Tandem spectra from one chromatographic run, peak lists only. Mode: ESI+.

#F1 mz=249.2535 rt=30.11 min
(118.0649,35)
(132.0283,100)
(132.9863,7)
(161.0073,15)
(176.1133,9)
(231.1425,7)

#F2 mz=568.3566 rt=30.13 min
(401.2973,3)
(483.2224,3)
(505.4372,7)
(508.1076,7)
(509.4206,4)
(523.2932,100)
(527.0449,3)
(549.8671,4)
(550.5568,13)
(551.4637,28)

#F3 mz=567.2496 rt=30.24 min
(211.1502,12)
(269.8805,3)
(311.3417,9)
(312.3625,9)
(322.1096,10)
(324.3817,4)
(463.4682,3)
(507.5175,7)
(508.4844,5)
(509.5126,3)
(531.4369,4)
(549.4244,55)
(550.3494,100)
(551.1813,4)

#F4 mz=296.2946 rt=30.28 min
(109.0972,24)
(111.1054,32)
(125.0833,26)
(156.1356,48)
(161.0079,30)
(167.1263,26)
(170.1655,32)
(178.9731,15)
(184.2278,48)
(198.2371,73)
(219.1404,35)
(227.2622,17)
(237.1423,14)
(240.2999,37)
(243.1767,13)
(254.2980,18)
(278.2965,100)
(279.1895,65)

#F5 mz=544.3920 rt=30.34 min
(154.1144,10)
(235.2136,11)
(355.3639,9)
(402.0646,9)
(412.3440,9)
(457.3892,31)
(458.5619,16)
(459.3067,13)
(483.4280,12)
(484.2740,16)
(485.2590,25)
(486.1830,12)
(498.6072,11)
(499.5890,11)
(500.3137,12)
(509.1676,39)
(526.6077,100)
(527.4244,46)

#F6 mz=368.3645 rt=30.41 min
(106.1346,5)
(108.9711,6)
(111.9856,5)
(129.8529,7)
(138.1823,4)
(283.1649,5)
(284.1643,5)
(308.3706,4)
(309.3075,6)
(312.3374,4)
(322.3369,4)
(326.3560,10)
(327.0776,4)
(333.2798,5)
(334.3950,5)
(341.4090,9)
(350.3597,100)
(351.3201,12)

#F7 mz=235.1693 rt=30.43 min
(95.0885,5)
(97.0648,4)
(118.1443,100)
(135.1057,6)
(137.0160,9)
(151.0847,16)
(174.9658,5)
(177.1712,3)
(179.1197,19)
(189.1910,8)
(193.0542,10)
(217.1826,41)

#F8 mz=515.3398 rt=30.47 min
(329.2529,13)
(383.2514,13)
(389.1640,12)
(417.4558,13)
(427.3265,13)
(430.3159,29)
(441.3250,20)
(452.3727,20)
(455.4462,11)
(456.4648,11)
(457.3762,26)
(459.3551,100)
(469.3210,10)
(470.6747,11)
(471.3932,14)
(497.3543,77)
(498.4108,31)
(506.8354,33)

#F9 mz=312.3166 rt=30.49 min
(200.2150,5)
(242.2608,5)
(256.2175,6)
(276.3088,9)
(277.3210,56)
(294.3145,13)
(295.3303,100)

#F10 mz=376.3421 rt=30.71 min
(123.0471,7)
(128.0184,6)
(151.0899,7)
(178.1315,5)
(191.1972,4)
(208.1666,4)
(209.1392,5)
(268.2713,6)
(274.1647,5)
(275.1536,4)
(293.2638,9)
(300.1753,4)
(314.0669,7)
(316.1643,6)
(318.2956,8)
(345.3495,9)
(358.3812,37)
(359.3794,100)

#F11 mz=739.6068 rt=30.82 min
(283.3120,26)
(312.2147,46)
(322.1438,21)
(381.2413,44)
(399.4933,64)
(473.3159,39)
(483.5080,20)
(531.5845,23)
(589.1152,18)
(655.4404,20)
(663.7056,47)
(665.9970,100)
(680.4837,79)
(682.1489,49)
(694.6768,26)
(703.5417,23)
(721.7650,97)
(722.6208,36)

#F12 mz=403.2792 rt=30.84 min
(137.0186,21)
(329.2426,100)
(403.2798,17)

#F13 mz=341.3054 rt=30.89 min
(81.0647,19)
(83.0441,12)
(85.0323,8)
(95.0497,31)
(97.0363,30)
(109.0150,23)
(111.0055,16)
(123.0264,20)
(125.0306,5)
(137.0368,13)
(151.0606,8)
(165.0901,5)
(179.1210,3)
(193.1487,3)
(249.2209,14)
(267.2138,47)
(285.2350,100)

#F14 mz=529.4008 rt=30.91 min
(265.2348,16)
(304.2315,11)
(306.1654,11)
(412.3255,14)
(428.2797,13)
(441.4285,27)
(444.2418,27)
(455.3532,23)
(456.2650,15)
(465.5320,19)
(466.2125,14)
(469.5132,14)
(471.4786,50)
(473.4197,54)
(499.3614,39)
(511.4485,100)
(512.4490,14)
(520.9024,19)

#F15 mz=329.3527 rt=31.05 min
(98.9840,100)
(174.9919,24)
(197.0778,13)
(209.0957,18)
(268.2637,11)
(290.1600,8)

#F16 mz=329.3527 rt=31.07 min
(97.0947,6)
(174.9500,10)
(203.1100,8)
(209.0742,11)
(245.1449,7)
(250.9625,40)
(252.9961,91)
(255.2159,8)
(267.0007,7)
(268.2186,17)
(272.2340,7)
(273.2341,19)
(274.2124,8)
(284.2567,100)
(285.1931,13)
(301.2711,8)
(311.2832,69)
(312.3162,19)

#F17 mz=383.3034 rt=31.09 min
(127.0991,4)
(137.0915,7)
(155.1111,5)
(191.2253,5)
(215.2646,7)
(266.3027,5)
(267.1306,4)
(273.3247,5)
(281.2758,5)
(287.2375,5)
(299.2992,7)
(311.2761,4)
(325.2747,6)
(327.2185,13)
(341.3976,7)
(365.4443,100)
(366.3129,8)
(367.2287,6)

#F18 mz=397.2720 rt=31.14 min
(141.0113,5)
(194.1511,6)
(255.3071,6)
(277.2554,8)
(284.2339,5)
(309.2857,11)
(313.0622,8)
(323.2283,100)
(335.2138,5)
(337.4191,13)
(341.2075,31)
(351.6583,7)
(354.4275,16)
(365.4081,9)
(369.3715,8)
(379.4326,46)
(380.4054,11)
(388.8692,7)

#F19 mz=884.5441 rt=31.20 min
(271.1778,50)
(282.1763,26)
(350.0266,30)
(496.3068,32)
(544.2274,32)
(695.5322,30)
(699.6033,38)
(767.4260,100)
(792.3643,42)
(797.5751,98)
(798.9772,39)
(799.5950,30)
(807.4523,64)
(809.7920,29)
(824.5182,45)
(866.6827,78)
(867.7034,49)
(875.1063,41)

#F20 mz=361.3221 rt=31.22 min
(109.0466,6)
(123.1355,7)
(132.1113,14)
(167.0637,4)
(192.1775,4)
(217.2296,7)
(221.1513,4)
(235.1510,6)
(243.1540,6)
(249.1302,5)
(259.1945,5)
(269.3392,13)
(277.2217,8)
(283.3524,4)
(301.2097,4)
(305.2787,4)
(343.3391,100)
(344.1894,11)

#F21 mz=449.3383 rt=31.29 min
(151.0826,5)
(193.1002,11)
(293.3325,5)
(309.1867,4)
(337.2681,7)
(389.3698,20)
(390.3585,8)
(391.4150,12)
(392.6793,8)
(393.3908,21)
(403.3776,7)
(404.3063,7)
(406.3718,6)
(407.2859,10)
(413.4327,12)
(417.3580,5)
(431.4129,100)
(433.2716,8)

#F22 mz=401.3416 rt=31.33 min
(159.1700,3)
(175.1001,7)
(201.1959,3)
(239.1882,4)
(243.2235,3)
(253.2966,4)
(257.2323,8)
(271.3290,5)
(312.3778,6)
(355.4162,6)
(365.4062,46)
(366.4358,3)
(383.4017,100)
(384.4092,9)

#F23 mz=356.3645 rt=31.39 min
(125.0719,21)
(135.0927,13)
(209.0352,22)
(231.1648,19)
(234.1916,18)
(235.0967,12)
(268.1317,14)
(295.6924,34)
(297.2850,15)
(299.2909,33)
(300.2899,80)
(310.3852,42)
(311.3064,32)
(314.3881,27)
(315.1383,16)
(326.2504,25)
(339.3958,100)
(356.3622,71)

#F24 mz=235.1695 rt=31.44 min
(57.0060,8)
(105.0946,7)
(109.0559,7)
(118.1213,100)
(119.0386,8)
(135.0327,8)
(151.1228,11)
(165.1544,15)
(175.1185,9)
(177.1828,9)
(193.0323,10)
(207.2053,3)
(217.2327,64)

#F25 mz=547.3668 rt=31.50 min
(309.1342,11)
(414.1151,22)
(431.5068,10)
(462.1548,19)
(463.1741,20)
(469.8547,11)
(483.4004,9)
(487.5265,32)
(489.4277,47)
(491.3640,11)
(502.9192,19)
(504.3042,24)
(512.6671,11)
(515.3814,11)
(529.5240,100)
(530.4513,83)
(538.0760,26)
(538.8733,11)

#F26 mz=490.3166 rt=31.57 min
(234.1572,3)
(251.1649,3)
(252.1683,5)
(253.1696,4)
(321.1259,4)
(322.1284,8)
(377.1879,38)
(378.1909,100)
(433.2509,7)
(434.2533,53)
(490.3174,10)

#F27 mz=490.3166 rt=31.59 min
(377.2200,5)
(378.2927,10)
(433.2631,28)
(434.3019,100)
(472.4724,7)
(473.4138,55)

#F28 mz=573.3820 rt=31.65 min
(321.3715,8)
(327.3808,8)
(345.1639,14)
(417.3366,10)
(461.4370,13)
(486.6534,8)
(489.0098,8)
(491.1511,15)
(499.3216,13)
(513.4244,25)
(515.5347,21)
(517.5161,9)
(531.4428,18)
(537.5223,19)
(538.6482,20)
(555.5702,100)
(556.3523,19)
(564.4806,10)

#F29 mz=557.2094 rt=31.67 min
(183.1160,15)
(340.0211,10)
(538.7349,6)
(539.6960,22)
(540.3185,100)

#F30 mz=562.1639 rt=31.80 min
(361.2852,100)
(362.2890,19)
(379.2959,4)
(403.2064,7)
(404.2064,17)
(405.2113,11)
(459.2696,3)
(460.2701,25)
(461.2706,18)
(516.3325,9)
(517.3316,11)
(562.1671,10)

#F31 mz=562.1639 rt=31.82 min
(270.2677,3)
(361.3355,66)
(362.3065,15)
(501.5037,4)
(502.4140,4)
(515.5191,7)
(516.3970,63)
(517.3994,100)
(518.1233,4)
(543.5051,9)
(544.4591,9)
(545.4724,5)
(554.0531,5)

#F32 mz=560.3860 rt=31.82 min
(403.2036,49)
(459.2664,100)
(515.3284,70)

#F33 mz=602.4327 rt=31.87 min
(276.0989,15)
(313.2937,13)
(318.1827,23)
(373.1106,14)
(454.7014,14)
(481.8047,14)
(515.4758,100)
(517.3057,34)
(542.4391,27)
(543.4437,16)
(544.6385,29)
(545.4534,19)
(555.4454,22)
(557.3966,24)
(566.7793,17)
(581.9489,15)
(584.5751,33)
(585.4227,57)

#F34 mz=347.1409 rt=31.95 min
(197.0363,12)
(291.0780,100)
(347.1406,91)

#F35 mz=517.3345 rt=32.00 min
(347.1403,6)
(348.1441,21)
(349.1464,20)
(403.2026,9)
(404.2063,59)
(405.2094,100)
(460.2689,8)
(461.2721,31)
(517.3323,3)

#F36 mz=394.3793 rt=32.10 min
(124.1378,5)
(127.9669,5)
(151.1301,7)
(166.1127,7)
(222.2418,6)
(295.2085,6)
(310.2770,5)
(322.3765,6)
(329.3818,6)
(331.0023,6)
(334.3264,11)
(338.3548,7)
(349.3524,12)
(350.4141,6)
(353.3352,9)
(366.8358,7)
(376.4536,100)
(377.4246,54)

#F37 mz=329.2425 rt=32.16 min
(136.9496,10)
(174.9550,21)
(177.0276,11)
(181.2135,14)
(197.0450,8)
(207.2016,11)
(209.1111,8)
(217.0982,11)
(219.0694,17)
(250.9453,76)
(253.0354,100)
(255.0805,15)
(269.2484,11)
(271.1792,12)
(273.1794,13)
(310.6815,17)
(311.3594,66)
(312.1817,12)

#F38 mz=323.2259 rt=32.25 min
(81.0418,5)
(83.0538,8)
(85.1016,5)
(95.1331,4)
(111.1436,3)
(123.1031,10)
(137.0901,8)
(151.1790,8)
(153.1899,6)
(183.2072,4)
(189.1874,6)
(210.2417,3)
(211.2393,9)
(249.3112,5)
(267.2499,9)
(277.2970,9)
(305.3348,100)
(306.3766,24)

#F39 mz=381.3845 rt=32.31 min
(109.0903,5)
(125.0047,4)
(151.1466,7)
(195.1597,5)
(219.2230,4)
(261.3158,5)
(283.3073,5)
(295.3483,8)
(321.3169,21)
(322.3327,5)
(323.3359,20)
(325.3567,4)
(335.7163,6)
(336.3770,24)
(345.3475,14)
(349.4013,7)
(363.3313,100)
(364.3937,14)

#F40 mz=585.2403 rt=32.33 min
(207.0416,9)
(256.0610,9)
(300.8630,19)
(357.3209,8)
(401.3400,9)
(454.5150,10)
(455.4002,13)
(457.4558,10)
(522.6367,9)
(525.5541,9)
(527.2554,24)
(529.4905,18)
(540.4126,11)
(549.4842,18)
(566.7886,14)
(567.5986,100)
(568.4694,48)
(576.4839,11)

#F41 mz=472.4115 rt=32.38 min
(251.1395,10)
(252.2903,6)
(267.0681,4)
(329.2002,19)
(332.0636,5)
(334.2961,4)
(345.1673,54)
(346.2163,100)
(387.3097,8)
(388.3045,4)
(409.4063,4)
(412.3561,7)
(414.2758,11)
(415.2302,6)
(417.2672,15)
(427.4076,17)
(454.4372,25)
(455.4212,29)

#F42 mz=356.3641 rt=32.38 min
(120.1055,22)
(120.1089,22)
(164.0685,35)
(230.8177,30)
(234.7968,26)
(235.1126,29)
(257.2354,33)
(268.0034,44)
(275.9630,32)
(285.0099,42)
(286.0096,100)
(287.0045,43)
(338.3445,72)

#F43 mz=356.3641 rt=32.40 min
(119.0359,8)
(170.0302,12)
(194.1993,9)
(227.1549,12)
(257.2808,8)
(267.2155,9)
(268.0478,8)
(269.1032,17)
(284.2964,8)
(297.1150,18)
(298.2495,11)
(300.3709,20)
(301.2831,25)
(314.1833,16)
(321.1309,27)
(326.3753,25)
(339.3169,100)
(340.2119,7)

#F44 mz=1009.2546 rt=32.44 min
(345.2968,26)
(509.2932,20)
(527.5155,15)
(577.5405,15)
(702.5817,41)
(724.6937,15)
(727.5581,24)
(735.6169,16)
(743.2646,22)
(856.6262,28)
(924.6330,18)
(933.9852,19)
(935.6867,17)
(949.9765,40)
(950.8410,49)
(951.9515,100)
(991.5947,37)
(993.1078,42)

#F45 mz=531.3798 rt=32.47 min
(140.1043,11)
(164.9195,4)
(213.0310,4)
(307.1100,6)
(363.1649,31)
(419.1983,100)
(475.2603,29)

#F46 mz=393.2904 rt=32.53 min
(71.0565,18)
(113.0318,34)
(114.1363,32)
(148.9341,92)
(150.0021,79)
(150.9761,48)
(167.0680,12)
(167.9712,19)
(169.0391,15)
(261.1277,6)
(262.2714,12)
(263.2398,11)
(279.1815,19)
(280.2011,84)
(281.1873,100)
(335.3557,20)
(375.3643,29)
(376.3425,21)

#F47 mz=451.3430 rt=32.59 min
(123.0960,39)
(169.1765,22)
(221.2048,25)
(225.1295,21)
(237.1288,28)
(346.9669,27)
(369.4128,32)
(377.4654,34)
(389.3720,21)
(391.3991,100)
(392.2678,35)
(393.3606,59)
(406.3817,22)
(408.3535,35)
(410.4218,20)
(415.4570,33)
(432.7246,19)
(434.4033,37)

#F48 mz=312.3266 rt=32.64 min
(71.0616,22)
(73.9993,18)
(81.0721,14)
(84.0910,16)
(85.1118,42)
(97.0918,40)
(155.1773,13)
(169.1633,21)
(183.1219,16)
(220.1512,30)
(250.8361,15)
(254.3179,32)
(267.2359,23)
(269.1816,33)
(270.1608,18)
(277.2233,14)
(292.8239,15)
(295.2227,100)

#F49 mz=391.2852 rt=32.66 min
(71.0546,11)
(113.0443,28)
(148.9606,100)
(166.9720,22)
(261.1281,12)
(279.1283,97)

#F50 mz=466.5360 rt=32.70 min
(122.9988,7)
(138.9937,7)
(181.1623,5)
(294.3197,9)
(329.2979,11)
(341.2802,9)
(346.3640,6)
(389.2483,6)
(403.4419,6)
(406.2918,39)
(407.2815,100)
(408.4670,13)
(421.4559,18)
(424.3927,10)
(430.5212,15)
(431.4889,7)
(449.4552,68)
(457.3719,6)

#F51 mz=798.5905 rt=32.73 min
(184.0847,45)
(208.0474,36)
(342.2964,20)
(492.3683,19)
(513.8502,26)
(713.7235,33)
(714.7267,67)
(719.8406,41)
(722.5662,22)
(727.0493,24)
(736.7330,24)
(738.7668,26)
(739.6113,81)
(740.7086,100)
(741.6761,20)
(777.0154,30)
(780.6559,54)
(781.7946,49)

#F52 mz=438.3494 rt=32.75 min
(140.1818,4)
(378.4627,3)
(392.4044,16)
(393.3443,100)
(420.4939,15)
(421.4128,24)

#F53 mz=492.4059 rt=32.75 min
(123.9897,12)
(128.9533,30)
(184.8906,18)
(224.9790,100)
(340.9351,14)
(368.8490,14)
(490.2334,27)

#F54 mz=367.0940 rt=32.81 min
(95.0854,91)
(97.1020,66)
(109.1014,92)
(111.1166,83)
(123.1165,100)
(167.1034,64)
(199.0719,45)
(240.2292,55)
(266.1805,40)
(282.2786,51)
(330.1906,39)
(349.3475,64)
(364.2676,46)

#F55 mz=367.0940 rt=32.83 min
(123.0184,7)
(125.0990,9)
(167.1307,5)
(177.1731,4)
(205.2041,5)
(227.2090,5)
(255.3121,6)
(265.2785,13)
(283.2711,5)
(307.3596,21)
(308.9795,100)
(310.3282,5)
(311.3229,7)
(321.4003,3)
(325.3659,4)
(331.3665,17)
(340.2170,40)
(350.3959,8)

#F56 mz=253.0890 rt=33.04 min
(88.9600,7)
(94.9989,8)
(96.9886,17)
(125.0578,19)
(165.0737,8)
(173.0051,7)
(179.1565,5)
(189.1736,7)
(193.0768,25)
(194.1317,6)
(195.0037,28)
(197.2166,13)
(207.1548,27)
(209.0862,16)
(211.0930,56)
(217.2454,23)
(235.1697,100)
(236.1151,7)

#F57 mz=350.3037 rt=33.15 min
(320.2922,100)
(350.3050,86)

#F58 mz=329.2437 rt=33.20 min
(197.0760,1)
(204.1482,1)
(218.8228,1)
(299.3135,11)
(300.3175,3)
(311.3145,2)
(329.2427,100)

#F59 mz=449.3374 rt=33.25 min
(123.1418,6)
(137.0766,6)
(229.2485,14)
(347.3838,6)
(376.3164,5)
(386.2500,6)
(389.4797,27)
(391.4032,10)
(393.4537,9)
(404.3805,12)
(406.3658,6)
(407.4043,10)
(408.2540,17)
(413.4669,6)
(431.4554,100)
(432.4570,11)
(433.3283,11)
(440.8140,7)

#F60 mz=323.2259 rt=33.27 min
(81.0857,4)
(95.1145,5)
(111.0841,5)
(123.1110,12)
(125.0732,9)
(137.0906,9)
(153.1602,5)
(155.1842,12)
(165.2131,8)
(179.0449,10)
(226.2029,6)
(231.1973,5)
(235.2716,5)
(239.2971,13)
(263.2995,21)
(267.2373,6)
(305.2711,100)
(306.3216,13)

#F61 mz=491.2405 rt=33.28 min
(184.8895,3)
(208.9849,5)
(223.9790,7)
(224.9790,100)
(487.2104,8)
(489.2241,40)
(491.2402,64)

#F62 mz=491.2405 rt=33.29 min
(207.0237,8)
(305.2256,4)
(329.3256,5)
(348.3354,3)
(403.4250,9)
(417.2954,8)
(431.4123,18)
(433.3796,16)
(434.7676,9)
(445.5026,7)
(446.4549,9)
(447.4487,4)
(456.5095,6)
(463.3476,4)
(473.4917,100)
(474.4932,60)
(488.3990,9)
(489.4839,13)

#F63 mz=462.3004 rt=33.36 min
(137.0854,8)
(161.8860,14)
(177.8828,27)
(178.9921,7)
(289.2562,5)
(329.3060,7)
(374.3397,3)
(375.4359,4)
(377.3115,6)
(399.3284,8)
(402.4229,4)
(404.3301,3)
(405.3778,3)
(417.4171,5)
(421.2316,3)
(444.4985,36)
(445.2014,100)
(446.3419,4)

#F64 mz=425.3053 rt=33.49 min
(245.2149,3)
(267.2214,3)
(301.2927,3)
(313.2065,13)
(323.2704,5)
(341.2701,26)
(365.1958,6)
(369.2319,100)
(370.3819,7)
(380.7694,3)
(384.2819,5)
(397.3789,6)
(407.3804,25)
(408.3040,12)

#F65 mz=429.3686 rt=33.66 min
(203.1152,12)
(275.1849,8)
(303.3089,9)
(317.1458,8)
(319.0516,63)
(341.0518,100)
(342.0962,26)
(358.9894,21)
(369.3034,11)
(370.9937,16)
(371.8251,9)
(373.4369,12)
(383.3824,8)
(384.4630,15)
(386.2139,9)
(402.1794,11)
(411.4059,35)
(412.3776,24)

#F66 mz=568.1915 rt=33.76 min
(199.1115,7)
(324.3561,6)
(371.2043,50)
(483.2302,8)
(508.2371,20)
(510.4908,17)
(511.4497,8)
(518.6660,8)
(519.3547,100)
(522.7390,6)
(523.6581,10)
(524.3725,9)
(531.9777,8)
(533.4048,14)
(549.7064,24)
(550.5619,19)
(551.4501,45)
(560.4709,8)

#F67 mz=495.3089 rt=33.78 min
(341.3974,28)
(385.0706,4)
(410.0890,5)
(411.1177,5)
(413.3413,6)
(421.3617,4)
(435.3748,7)
(437.3419,3)
(439.2440,6)
(448.5453,9)
(476.4201,4)
(477.4600,100)
(478.4527,9)

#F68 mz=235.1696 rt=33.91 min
(81.0053,4)
(109.0656,5)
(118.0551,100)
(135.0653,7)
(151.0052,4)
(177.0796,8)
(179.0686,21)
(189.1324,7)
(193.1462,5)
(217.1784,67)

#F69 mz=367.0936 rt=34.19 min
(123.0667,8)
(191.1921,9)
(199.1871,9)
(205.1286,9)
(240.2735,9)
(254.3201,7)
(255.1478,7)
(279.2193,8)
(282.3033,13)
(283.2995,7)
(291.3201,9)
(293.3393,13)
(307.0836,17)
(309.0867,88)
(331.3762,24)
(340.1458,43)
(348.3923,9)
(349.3131,100)

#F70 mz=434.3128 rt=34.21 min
(137.1064,11)
(163.1839,20)
(209.1983,10)
(275.2457,14)
(293.2149,9)
(310.2859,9)
(321.0573,35)
(322.9904,74)
(324.0617,21)
(349.2453,33)
(365.4218,10)
(371.3702,9)
(374.4005,27)
(390.3224,22)
(399.3819,11)
(416.3944,100)
(417.3456,76)
(425.4669,10)

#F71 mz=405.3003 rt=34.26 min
(71.0604,10)
(99.0428,8)
(113.0728,29)
(123.1152,8)
(127.0783,31)
(149.0535,16)
(167.1339,9)
(247.2206,17)
(261.1302,34)
(265.1611,15)
(275.2007,18)
(279.2148,17)
(289.2151,12)
(293.2993,15)
(307.2948,20)
(321.2300,9)
(345.3237,11)
(387.3813,100)

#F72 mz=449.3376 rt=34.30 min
(123.0949,7)
(191.1190,5)
(221.2138,8)
(323.3122,5)
(375.4213,8)
(376.3631,5)
(389.3239,34)
(391.3493,14)
(392.4241,5)
(403.3119,6)
(404.3347,8)
(405.3430,8)
(408.3287,6)
(414.2232,8)
(421.4928,6)
(431.4105,100)
(432.4193,15)
(433.0888,18)

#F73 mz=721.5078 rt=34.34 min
(184.0768,71)
(270.8725,31)
(353.2426,36)
(390.3318,30)
(605.7071,26)
(606.8796,23)
(615.4578,28)
(624.4871,28)
(636.2070,56)
(643.8108,21)
(661.4438,50)
(663.5132,28)
(678.0209,47)
(678.6382,26)
(693.1151,79)
(702.7769,45)
(703.6243,99)
(704.6365,100)

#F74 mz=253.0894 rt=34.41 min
(83.0730,4)
(108.9826,4)
(135.0552,5)
(137.1197,6)
(139.1405,7)
(151.1350,4)
(175.1732,11)
(178.9691,12)
(193.1051,13)
(195.0183,26)
(196.0038,14)
(197.0328,3)
(207.1404,18)
(211.0587,14)
(217.2328,21)
(225.1676,7)
(235.2040,100)
(236.1351,6)

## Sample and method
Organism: Homo sapiens
Mass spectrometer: LTQ Orbitrap Velos
Study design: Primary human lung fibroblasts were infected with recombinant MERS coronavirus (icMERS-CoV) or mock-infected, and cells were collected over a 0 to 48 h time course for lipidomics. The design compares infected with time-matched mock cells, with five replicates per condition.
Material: primary lung fibroblasts
Time: 12 h
Method: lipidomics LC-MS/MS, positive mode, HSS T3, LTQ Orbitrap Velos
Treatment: icMERS-CoV infection
Project: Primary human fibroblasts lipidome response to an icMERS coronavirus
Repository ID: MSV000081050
